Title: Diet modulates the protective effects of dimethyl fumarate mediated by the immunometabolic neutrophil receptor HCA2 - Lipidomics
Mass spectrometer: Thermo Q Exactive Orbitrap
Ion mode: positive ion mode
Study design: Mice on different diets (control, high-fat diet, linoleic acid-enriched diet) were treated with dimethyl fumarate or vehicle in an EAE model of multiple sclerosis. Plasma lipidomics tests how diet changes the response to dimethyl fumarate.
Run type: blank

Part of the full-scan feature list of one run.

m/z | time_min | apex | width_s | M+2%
1210.799 | 24.05 | 2.3e4 | 161 | -
976.855 | 24.05 | 2.3e4 | 121 | -
655.855 | 24.05 | 2.3e4 | 10 | -
1332.758 | 24.05 | 2.2e4 | 17 | -
919.817 | 24.07 | 2.4e4 | 62 | -
780.712 | 24.11 | 3.2e4 | 17 | -
1050.776 | 24.11 | 2.4e4 | 41 | -
978.803 | 24.14 | 9.1e4 | 709 | -
420.886 | 24.14 | 6.1e4 | 416 | -
801.696 | 24.14 | 3.1e4 | 104 | -
779.709 | 24.14 | 3.0e4 | 11 | -
709.875 | 24.14 | 2.6e4 | 171 | -
717.886 | 24.16 | 4.2e4 | 290 | -
626.847 | 24.16 | 3.5e4 | 241 | -
1036.761 | 24.16 | 2.4e4 | 98 | -
886.853 | 24.20 | 3.5e4 | 285 | -
1230.939 | 24.23 | 8.2e4 | 9 | 77
1304.954 | 24.23 | 7.1e4 | 9 | 92
750.878 | 24.23 | 3.7e4 | 248 | -
1055.095 | 24.23 | 3.6e4 | 235 | -
1000.036 | 24.23 | 3.0e4 | 184 | -
845.850 | 24.23 | 2.2e4 | 14 | -
1156.920 | 24.25 | 4.5e4 | 7 | 51
883.771 | 24.28 | 2.2e4 | 20 | -
424.364 | 24.31 | 2.2e4 | 120 | -
845.495 | 24.35 | 9.6e4 | 877 | -
1274.802 | 24.35 | 4.1e4 | 199 | -
881.836 | 24.35 | 2.3e4 | 156 | -
883.863 | 24.37 | 4.4e4 | 511 | -
504.887 | 24.37 | 2.3e4 | 137 | -
818.786 | 24.37 | 2.3e4 | 85 | -
1022.830 | 24.40 | 3.3e4 | 297 | -
975.824 | 24.40 | 3.2e4 | 310 | -
1046.875 | 24.40 | 3.1e4 | 238 | -
1043.812 | 24.40 | 2.8e4 | 180 | -
1168.748 | 24.40 | 2.6e4 | 417 | -
1277.775 | 24.40 | 2.5e4 | 202 | -
1139.827 | 24.40 | 2.4e4 | 41 | -
1026.058 | 24.42 | 6.2e4 | 209 | -
777.864 | 24.42 | 2.2e4 | 59 | -
811.856 | 24.44 | 2.3e4 | 43 | -
926.829 | 24.46 | 2.8e4 | 686 | -
1318.742 | 24.46 | 2.2e4 | 24 | -
743.868 | 24.49 | 2.8e4 | 267 | -
1220.829 | 24.51 | 2.9e4 | 278 | -
846.498 | 24.53 | 5.5e4 | 877 | -
1047.797 | 24.58 | 2.4e4 | 127 | -
371.316 | 24.58 | 2.2e4 | 377 | -
1209.788 | 24.60 | 3.1e4 | 443 | -
1332.758 | 24.60 | 2.4e4 | 36 | -
1278.786 | 24.60 | 2.2e4 | 31 | -
682.890 | 24.63 | 3.2e4 | 323 | -
867.880 | 24.63 | 2.9e4 | 212 | -
935.864 | 24.63 | 2.8e4 | 179 | -
1019.843 | 24.65 | 3.9e4 | 335 | -
907.835 | 24.65 | 2.7e4 | 226 | -
772.886 | 24.65 | 2.4e4 | 52 | -
956.837 | 24.70 | 2.2e4 | 10 | -
992.819 | 24.73 | 6.8e4 | 408 | -
757.883 | 24.73 | 2.2e4 | 20 | -
722.866 | 24.75 | 2.2e4 | 16 | -
989.840 | 24.77 | 3.9e4 | 254 | -
980.800 | 24.77 | 3.5e4 | 291 | -
910.817 | 24.79 | 1.0e5 | 601 | -
1196.782 | 24.79 | 3.9e4 | 335 | -
1127.781 | 24.79 | 3.0e4 | 448 | -
845.849 | 24.79 | 2.9e4 | 17 | -
1158.805 | 24.79 | 2.6e4 | 22 | -
915.830 | 24.79 | 2.4e4 | 36 | -
1314.757 | 24.79 | 2.2e4 | 78 | -
1057.826 | 24.81 | 3.8e4 | 319 | -
1193.802 | 24.81 | 2.6e4 | 73 | -
829.085 | 24.81 | 2.5e4 | 268 | -
1131.767 | 24.81 | 2.5e4 | 194 | -
815.069 | 24.84 | 2.8e4 | 331 | -
703.870 | 24.86 | 3.5e4 | 298 | -
567.893 | 24.86 | 3.1e4 | 715 | -
675.880 | 24.86 | 2.8e4 | 112 | -
1111.795 | 24.93 | 2.7e4 | 36 | -
609.526 | 24.95 | 5.6e4 | 834 | -
779.855 | 24.95 | 2.5e4 | 11 | -
1020.798 | 24.95 | 2.4e4 | 53 | -
884.827 | 24.95 | 2.2e4 | 29 | -
883.056 | 24.98 | 3.0e4 | 424 | -
1062.804 | 25.00 | 2.6e4 | 352 | -
968.858 | 25.02 | 2.5e4 | 146 | -
1396.760 | 25.05 | 3.3e4 | 84 | -
965.059 | 25.07 | 2.7e4 | 617 | -
678.904 | 25.07 | 2.2e4 | 33 | -
919.816 | 25.07 | 2.2e4 | 35 | -
649.896 | 25.09 | 3.6e4 | 338 | -
1090.817 | 25.12 | 2.8e4 | 224 | -
1195.769 | 25.14 | 2.3e4 | 74 | -
922.842 | 25.14 | 2.2e4 | 152 | -
540.949 | 25.18 | 2.7e4 | 784 | -
1016.805 | 25.18 | 2.3e4 | 50 | -
842.910 | 25.27 | 3.1e4 | 696 | -
966.783 | 25.37 | 2.6e4 | 214 | -
441.298 | 25.37 | 2.4e4 | 531 | -
1193.799 | 25.37 | 2.3e4 | 84 | -
954.841 | 25.39 | 3.4e4 | 233 | -
1264.770 | 25.39 | 3.3e4 | 163 | -
567.554 | 25.39 | 2.2e4 | 379 | -
536.166 | 25.48 | 2.6e4 | 607 | -
979.807 | 25.48 | 2.3e4 | 40 | -
1100.850 | 25.50 | 2.3e4 | 15 | -
913.934 | 25.50 | 2.2e4 | 16 | -
680.868 | 25.53 | 2.2e4 | 21 | -
1032.860 | 25.71 | 2.2e4 | 125 | -
469.330 | 25.71 | 2.2e4 | 122 | -
919.818 | 25.76 | 2.2e4 | 24 | -
900.870 | 25.76 | 2.2e4 | 25 | -
952.811 | 25.85 | 2.7e4 | 245 | -
898.844 | 25.89 | 2.3e4 | 14 | -
549.805 | 25.98 | 2.2e4 | 41 | -
1048.785 | 26.07 | 3.3e4 | 574 | -
811.855 | 26.09 | 2.4e4 | 81 | -
832.878 | 26.14 | 2.2e4 | 12 | -
1125.811 | 26.16 | 2.9e4 | 320 | -
424.364 | 26.18 | 2.2e4 | 78 | -
858.841 | 26.25 | 2.4e4 | 215 | -
966.831 | 26.25 | 2.3e4 | 58 | -
898.844 | 26.27 | 2.4e4 | 38 | -
816.844 | 26.27 | 2.4e4 | 32 | -
1195.769 | 26.32 | 2.2e4 | 34 | -
675.879 | 26.36 | 2.3e4 | 103 | -
1342.787 | 26.38 | 2.8e4 | 432 | -
1130.791 | 26.45 | 2.4e4 | 90 | -
610.528 | 26.50 | 2.8e4 | 669 | -
1142.807 | 26.53 | 2.4e4 | 116 | -
413.266 | 26.57 | 1.2e5 | 889 | -
968.774 | 26.57 | 2.2e4 | 43 | -
544.892 | 26.61 | 3.6e4 | 45 | -
1332.755 | 26.61 | 2.2e4 | 45 | -
1016.804 | 26.68 | 2.4e4 | 61 | -
1396.757 | 26.70 | 2.3e4 | 139 | -
721.652 | 26.70 | 2.2e4 | 15 | -
685.436 | 26.75 | 1.1e5 | 838 | -
1058.817 | 26.75 | 2.2e4 | 16 | -
1090.813 | 26.82 | 2.9e4 | 70 | -
1314.755 | 26.82 | 2.4e4 | 244 | -
924.771 | 26.82 | 2.3e4 | 84 | -
709.874 | 26.86 | 2.2e4 | 47 | -
879.742 | 27.00 | 2.2e4 | 15 | -
1020.800 | 27.02 | 2.4e4 | 138 | -
665.588 | 27.04 | 3.6e4 | 823 | -
873.838 | 27.08 | 2.3e4 | 31 | -
1210.795 | 27.15 | 2.3e4 | 20 | -
424.363 | 27.15 | 2.2e4 | 164 | -
990.830 | 27.22 | 2.3e4 | 66 | -
1084.791 | 27.22 | 2.2e4 | 19 | -
907.835 | 27.27 | 2.4e4 | 63 | -
614.485 | 27.29 | 2.2e4 | 90 | -
1158.800 | 27.31 | 2.2e4 | 20 | -
1139.821 | 27.33 | 2.1e4 | 77 | -
952.813 | 27.36 | 2.7e4 | 78 | -
558.905 | 27.36 | 2.4e4 | 127 | -
832.876 | 27.46 | 2.3e4 | 34 | -
1116.773 | 27.56 | 2.8e4 | 421 | -
1016.804 | 27.56 | 2.5e4 | 77 | -
1193.794 | 27.56 | 2.3e4 | 112 | -
1063.779 | 27.58 | 2.3e4 | 32 | -
1071.838 | 27.69 | 2.7e4 | 150 | -
816.841 | 27.72 | 2.2e4 | 23 | -
1277.772 | 27.80 | 2.4e4 | 43 | -
922.840 | 27.80 | 2.2e4 | 22 | -
1003.849 | 27.83 | 2.3e4 | 55 | -
675.879 | 27.90 | 2.5e4 | 37 | -
829.083 | 27.90 | 2.2e4 | 83 | -
1030.821 | 27.92 | 2.4e4 | 147 | -
995.792 | 27.92 | 2.4e4 | 105 | -
1111.779 | 27.94 | 2.3e4 | 13 | -
994.815 | 27.99 | 2.7e4 | 188 | -
922.758 | 28.05 | 2.6e4 | 213 | -
919.816 | 28.07 | 3.1e4 | 51 | -
932.795 | 28.07 | 2.2e4 | 32 | -
924.772 | 28.12 | 3.0e4 | 31 | -
966.783 | 28.12 | 2.4e4 | 104 | -
898.843 | 28.12 | 2.3e4 | 12 | -
1063.779 | 28.12 | 2.2e4 | 40 | -
935.863 | 28.21 | 2.2e4 | 11 | -
743.866 | 28.23 | 2.4e4 | 60 | -
569.978 | 28.23 | 2.2e4 | 76 | -
693.620 | 28.26 | 2.7e4 | 583 | -
1003.849 | 28.26 | 2.5e4 | 25 | -
1111.790 | 28.26 | 2.3e4 | 36 | -
834.755 | 28.37 | 2.3e4 | 16 | -
855.742 | 28.37 | 2.3e4 | 52 | -
1195.773 | 28.41 | 2.2e4 | 11 | -
1090.813 | 28.46 | 2.3e4 | 28 | -
874.787 | 28.48 | 2.3e4 | 94 | -
509.957 | 28.50 | 2.3e4 | 60 | -
481.853 | 28.57 | 2.8e4 | 44 | -
569.942 | 28.57 | 2.3e4 | 45 | -
915.828 | 28.61 | 2.2e4 | 19 | -
1101.034 | 28.64 | 2.3e4 | 74 | -
1033.047 | 28.68 | 2.7e4 | 61 | -
1193.789 | 28.70 | 2.5e4 | 52 | -
1022.826 | 28.72 | 2.6e4 | 68 | -
919.815 | 28.72 | 2.2e4 | 23 | -
